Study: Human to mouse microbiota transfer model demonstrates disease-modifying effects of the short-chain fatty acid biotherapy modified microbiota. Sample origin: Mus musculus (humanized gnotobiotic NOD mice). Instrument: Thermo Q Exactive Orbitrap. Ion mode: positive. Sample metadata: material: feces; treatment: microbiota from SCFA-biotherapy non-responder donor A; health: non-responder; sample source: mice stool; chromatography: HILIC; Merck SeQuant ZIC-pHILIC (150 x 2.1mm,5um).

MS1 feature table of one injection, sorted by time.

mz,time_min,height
141.1138,2.73,1.3e6
121.0650,2.87,1.1e6
884.5446,3.05,1.2e6
592.4957,3.11,2.4e6
594.5119,3.14,2.0e6
577.4828,3.15,1.8e6
612.5216,3.18,2.7e6
663.4535,3.18,2.5e6
680.4739,3.20,5.2e6
536.1667,3.20,3.7e6
632.5280,3.20,1.1e6
586.5088,3.20,1.1e6
610.1850,3.21,1.7e6
637.5614,3.21,1.1e6
608.4668,3.23,3.2e6
595.4923,3.23,2.2e6
628.5158,3.23,1.6e6
425.3785,3.23,1.2e6
480.4060,3.24,1.8e6
634.5424,3.26,4.2e6
636.5574,3.26,2.6e6
610.5063,3.26,2.2e6
491.4295,3.26,2.2e6
611.4896,3.26,1.3e6
602.5004,3.28,2.0e6
609.4708,3.28,1.8e6
739.5011,3.28,1.3e6
460.4154,3.28,1.2e6
758.5704,3.29,1.6e6
464.4115,3.29,1.1e6
958.6471,3.31,1.2e6
463.3788,3.32,5.1e6
459.3477,3.32,2.7e6
165.0911,3.32,1.6e6
585.4730,3.32,1.3e6
399.3629,3.32,1.3e6
626.5004,3.32,1.3e6
760.5840,3.32,1.1e6
466.3897,3.34,3.8e6
413.3783,3.34,3.4e6
357.3012,3.34,2.8e6
415.3582,3.34,1.9e6
422.3288,3.34,1.8e6
383.3322,3.34,1.7e6
452.3735,3.34,1.5e6
364.2855,3.34,1.4e6
151.0762,3.34,1.3e6
339.2897,3.34,1.3e6
495.3091,3.35,4.8e6
431.3530,3.35,2.6e6
401.3421,3.35,2.0e6
428.3612,3.35,1.6e6
782.5693,3.35,1.5e6
447.3477,3.35,1.4e6
447.3826,3.35,1.4e6
385.3474,3.37,2.8e6
411.3628,3.37,2.6e6
573.4018,3.37,1.8e6
912.5340,3.37,1.2e6
338.3422,3.37,1.1e6
736.5902,3.38,2.8e6
469.2932,3.38,2.4e6
497.3243,3.38,1.6e6
460.3474,3.38,1.6e6
441.3375,3.38,1.5e6
425.3423,3.38,1.1e6
427.3578,3.40,5.0e6
479.3735,3.40,3.9e6
362.2698,3.40,2.6e6
535.2714,3.40,2.6e6
475.3423,3.40,1.7e6
493.2934,3.40,1.5e6
559.3868,3.40,1.5e6
417.3368,3.40,1.3e6
733.5724,3.40,1.1e6
461.3635,3.41,2.5e6
485.2876,3.41,2.4e6
455.2789,3.41,2.2e6
423.3280,3.41,1.3e6
337.2739,3.43,5.1e6
374.3270,3.43,4.3e6
734.5758,3.43,3.6e6
443.3525,3.43,2.7e6
511.3044,3.43,2.6e6
403.2849,3.43,2.4e6
396.3115,3.43,2.0e6
329.2492,3.43,1.7e6
493.3528,3.43,1.6e6
343.2273,3.43,1.5e6
413.3430,3.43,1.4e6
401.2694,3.43,1.3e6
441.3014,3.43,1.2e6
737.5937,3.43,1.2e6
411.3266,3.43,1.1e6
449.3636,3.43,1.1e6
327.2326,3.44,3.4e6
371.2990,3.44,2.1e6
947.5303,3.44,1.2e6
380.2807,3.44,1.2e6
536.2750,3.44,1.1e6
245.2268,3.46,1.8e6
551.2663,3.46,1.8e6
304.2488,3.47,5.6e6
388.3063,3.47,3.5e6
471.2730,3.47,2.4e6
371.2788,3.47,1.9e6
853.4934,3.47,1.7e6
462.3635,3.47,1.3e6
338.2754,3.47,1.2e6
377.2673,3.49,2.8e6
946.5281,3.49,1.9e6
579.3185,3.49,1.6e6
298.2731,3.49,1.5e6
427.3221,3.49,1.4e6
467.2764,3.49,1.3e6
375.3299,3.49,1.1e6
569.3346,3.50,2.6e6
271.2273,3.50,2.4e6
378.2657,3.50,1.6e6
525.3103,3.50,1.5e6
319.2268,3.50,1.5e6
455.3165,3.50,1.3e6
345.2432,3.50,1.2e6
394.2918,3.52,3.9e6
695.3075,3.52,2.8e6
476.3408,3.52,1.2e6
389.3083,3.52,1.2e6
478.3566,3.52,1.2e6
436.3069,3.52,1.2e6
325.2376,3.52,1.1e6
312.2538,3.53,4.0e6
317.2879,3.53,2.3e6
199.1699,3.53,2.1e6
526.3119,3.53,1.8e6
326.3059,3.53,1.5e6
301.2162,3.53,1.2e6
597.3290,3.55,5.2e6
328.2497,3.55,2.8e6
275.2009,3.55,2.0e6
288.2538,3.55,1.5e6
477.3585,3.55,1.5e6
425.3069,3.55,1.2e6
317.2110,3.55,1.1e6
545.3347,3.56,5.5e6
376.2600,3.56,2.3e6
542.4067,3.56,1.1e6
433.2410,3.58,1.9e6
352.2560,3.58,1.6e6
614.3072,3.58,1.5e6
249.1854,3.58,1.1e6
296.2584,3.58,1.1e6
871.5242,3.58,1.1e6
429.3381,3.58,1.1e6
660.5051,3.59,1.4e6
510.2709,3.61,1.7e6
259.1908,3.61,1.3e6
514.2918,3.62,3.9e6
324.2901,3.62,3.5e6
460.2443,3.62,2.3e6
404.3019,3.62,2.0e6
696.3106,3.62,1.6e6
495.3674,3.62,1.5e6
494.3522,3.62,1.2e6
548.3548,3.62,1.2e6
524.2772,3.62,1.1e6
317.2591,3.62,1.1e6
543.2820,3.64,3.5e6
415.2116,3.64,2.7e6
546.3390,3.64,2.0e6
351.2304,3.64,1.5e6
555.3188,3.64,1.2e6
179.1435,3.64,1.1e6
514.3747,3.64,1.1e6
337.2366,3.65,2.7e6
369.2633,3.65,2.7e6
307.2636,3.65,1.9e6
501.3073,3.65,1.4e6
155.1070,3.65,1.4e6
459.3119,3.65,1.2e6
431.3140,3.65,1.2e6
541.3023,3.65,1.1e6
585.3308,3.65,1.1e6
309.2793,3.65,1.1e6
261.2217,3.67,4.2e6
502.3530,3.67,3.4e6
870.5213,3.67,2.7e6
680.5183,3.67,2.0e6
149.0237,3.67,1.8e6
300.2900,3.67,1.7e6
123.1170,3.67,1.6e6
584.3235,3.67,1.5e6
173.1177,3.67,1.5e6
515.2946,3.67,1.3e6
511.2555,3.67,1.3e6
223.0971,3.67,1.1e6
547.3502,3.68,3.0e6
702.4079,3.68,2.7e6
555.2813,3.68,2.3e6
488.2405,3.68,1.7e6
386.2908,3.68,1.6e6
